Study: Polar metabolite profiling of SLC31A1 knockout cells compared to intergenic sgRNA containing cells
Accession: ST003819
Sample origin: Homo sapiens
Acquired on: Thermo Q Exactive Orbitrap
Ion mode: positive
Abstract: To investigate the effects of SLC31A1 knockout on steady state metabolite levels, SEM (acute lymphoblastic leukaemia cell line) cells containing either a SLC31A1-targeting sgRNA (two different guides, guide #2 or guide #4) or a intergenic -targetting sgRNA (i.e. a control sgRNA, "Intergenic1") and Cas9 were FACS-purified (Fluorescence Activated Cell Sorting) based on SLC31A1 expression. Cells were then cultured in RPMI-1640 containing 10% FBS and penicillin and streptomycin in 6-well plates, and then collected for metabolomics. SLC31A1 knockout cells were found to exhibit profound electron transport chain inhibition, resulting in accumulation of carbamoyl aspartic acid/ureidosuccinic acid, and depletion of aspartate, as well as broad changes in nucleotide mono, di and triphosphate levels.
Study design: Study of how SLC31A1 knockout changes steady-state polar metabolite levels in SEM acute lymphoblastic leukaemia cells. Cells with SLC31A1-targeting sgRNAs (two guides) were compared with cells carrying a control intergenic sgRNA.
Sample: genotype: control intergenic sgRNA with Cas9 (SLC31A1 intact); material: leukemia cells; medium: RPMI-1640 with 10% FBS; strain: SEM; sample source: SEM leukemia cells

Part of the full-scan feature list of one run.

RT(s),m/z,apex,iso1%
732,129.018,2.0e5,-
733,183.029,5.8e5,-
733,312.092,4.9e5,14
733,277.055,3.4e5,13
733,212.056,2.4e5,-
733,220.133,1.7e5,-
734,142.938,1.6e5,-
734,164.920,1.1e5,-
734,416.066,1.1e5,-
737,294.081,1.5e5,-
738,212.014,1.3e5,-
739,112.050,2.4e5,-
739,364.202,1.2e5,42
739,286.053,1.1e5,-
740,189.160,1.1e6,11
740,377.068,1.5e5,-
740,231.011,1.5e5,-
740,256.030,1.3e5,-
740,245.026,1.2e5,-
742,483.991,9.5e5,11
742,297.056,1.9e5,-
742,256.042,1.9e5,-
742,527.941,1.4e5,-
743,505.959,3.9e5,-
743,230.990,2.1e5,-
744,160.076,2.5e5,-
744,236.998,1.4e5,-
744,546.987,1.1e5,-
745,369.249,2.7e5,18
746,112.050,4.8e5,-
749,235.092,2.1e5,-
750,212.011,1.1e5,-
751,194.118,5.4e5,15
751,185.128,1.8e5,-
752,389.032,3.3e5,-
752,384.076,1.4e5,-
757,306.093,5.7e5,17
758,344.048,3.0e5,-
758,263.087,2.8e5,-
759,212.176,1.1e5,-
761,115.087,5.0e5,8
761,142.086,1.2e5,-
765,933.776,1.1e5,-
766,988.762,1.7e5,-
767,424.101,1.8e5,21
769,988.585,2.7e5,-
769,243.158,1.1e5,-
770,483.972,2.8e5,-
770,302.989,1.5e5,-
771,247.166,4.3e5,-
771,988.644,2.0e5,-
772,304.023,2.7e5,-
772,464.940,1.9e5,-
773,236.072,1.6e5,-
773,988.704,1.2e5,-
774,243.965,8.6e5,8
774,345.050,3.1e5,25
774,284.991,3.0e5,-
774,320.001,1.7e5,-
774,988.409,1.2e5,-
776,988.468,1.2e5,-
777,213.094,1.7e5,-
777,259.939,1.4e5,-
777,988.527,1.2e5,-
778,144.102,1.0e6,9
778,250.051,9.9e5,-
779,525.001,1.1e5,38
780,261.121,5.4e5,-
780,190.050,1.6e5,-
780,933.607,1.4e5,-
780,147.080,1.2e5,-
781,235.080,3.6e5,-
781,563.977,2.4e5,-
781,277.094,1.4e5,-
781,933.721,1.0e5,-
781,252.049,1.0e5,-
783,523.998,8.4e5,-
783,545.965,2.6e5,34
783,586.993,2.2e5,38
783,710.362,1.2e5,-
784,152.056,1.2e5,-
784,567.945,1.1e5,-
785,213.000,1.6e5,-
785,175.144,1.1e5,-
787,933.888,1.5e5,-
790,988.821,1.1e5,-
791,149.060,1.5e5,-
793,405.027,1.1e5,-
796,714.557,1.8e5,-
805,193.095,1.5e5,-
805,779.608,1.2e5,-
809,216.632,2.7e5,24
811,779.517,1.1e5,-
811,779.699,1.1e5,-
812,714.725,2.9e5,-
812,405.199,1.8e5,22
814,254.996,1.1e5,-
816,714.474,1.6e5,99
817,779.790,1.3e5,-
817,316.188,1.2e5,-
820,714.892,2.1e5,-
821,714.642,2.3e5,-
821,715.059,1.1e5,-
822,176.092,1.0e5,-
826,714.808,2.8e5,-
826,714.558,2.4e5,-
826,779.517,1.3e5,-
827,90.094,5.7e5,-
827,136.100,3.9e5,-
827,84.081,2.9e5,-
827,212.087,2.0e5,-
827,154.130,1.4e5,-
827,358.200,1.1e5,-
827,199.091,1.1e5,-
828,385.072,1.9e5,26
829,154.124,5.4e5,-
829,258.060,2.6e5,-
829,366.214,2.3e5,-
829,407.054,1.8e5,-
829,129.102,1.4e5,-
829,571.119,1.1e5,-
830,366.040,5.1e5,12
830,276.071,4.8e5,12
830,194.045,4.3e5,-
830,286.055,4.0e5,12
830,665.128,3.6e5,27
830,212.056,3.3e5,-
830,137.116,2.9e5,-
830,425.139,2.3e5,-
830,240.050,1.1e5,-
830,476.196,1.1e5,-
830,212.176,1.0e5,-
832,213.094,1.7e5,-
832,388.022,1.3e5,-
832,135.088,1.3e5,-
835,988.762,1.2e5,-
841,218.186,4.1e5,-
845,70.065,1.1e5,-
846,169.134,1.2e5,-
847,988.645,1.3e5,-
848,185.116,1.6e5,-
848,73.065,1.5e5,-
849,714.390,1.1e5,-
852,73.064,1.7e5,-
852,199.144,1.5e5,-
853,75.075,1.9e5,-
855,116.071,6.8e5,7
855,327.008,3.6e5,13
855,277.199,3.2e5,-
855,714.641,2.2e5,-
855,710.076,1.9e5,-
855,114.102,1.2e5,-
855,205.086,1.1e5,-
856,70.065,6.3e5,-
856,238.114,1.7e5,-
858,175.112,9.3e5,-
858,175.180,5.1e5,-
858,157.108,3.4e5,-
858,988.528,1.6e5,-
858,175.143,1.3e5,-
858,131.129,1.3e5,-
858,150.027,1.2e5,-
859,175.127,1.0e6,-
859,197.101,4.9e5,-
859,75.075,2.9e5,-
859,185.193,1.9e5,-
859,73.064,1.7e5,-
860,129.139,5.8e5,-
860,386.206,4.0e5,-
860,124.041,1.4e5,-
861,184.130,8.7e5,-
861,219.083,2.5e5,-
861,147.168,2.3e5,-
861,253.096,2.1e5,-
861,160.181,2.1e5,-
861,186.133,1.2e5,-
861,709.789,1.1e5,-
862,138.105,8.5e5,-
862,167.104,7.5e5,-
862,127.098,2.7e5,-
862,207.109,2.4e5,-
862,714.474,2.3e5,-
862,136.103,1.3e5,-
862,167.116,1.1e5,-
864,112.087,2.3e5,-
864,122.084,1.8e5,-
864,396.214,1.6e5,-
864,175.103,1.5e5,-
865,185.136,4.5e5,-
865,187.131,3.2e5,-
865,185.196,1.7e5,-
865,112.112,1.6e5,-
865,97.991,1.4e5,-
865,172.152,1.3e5,-
865,709.932,1.1e5,-
866,185.119,4.7e5,-
866,185.138,4.0e5,-
866,277.179,1.5e5,-
866,177.119,1.4e5,-
866,234.185,1.4e5,-
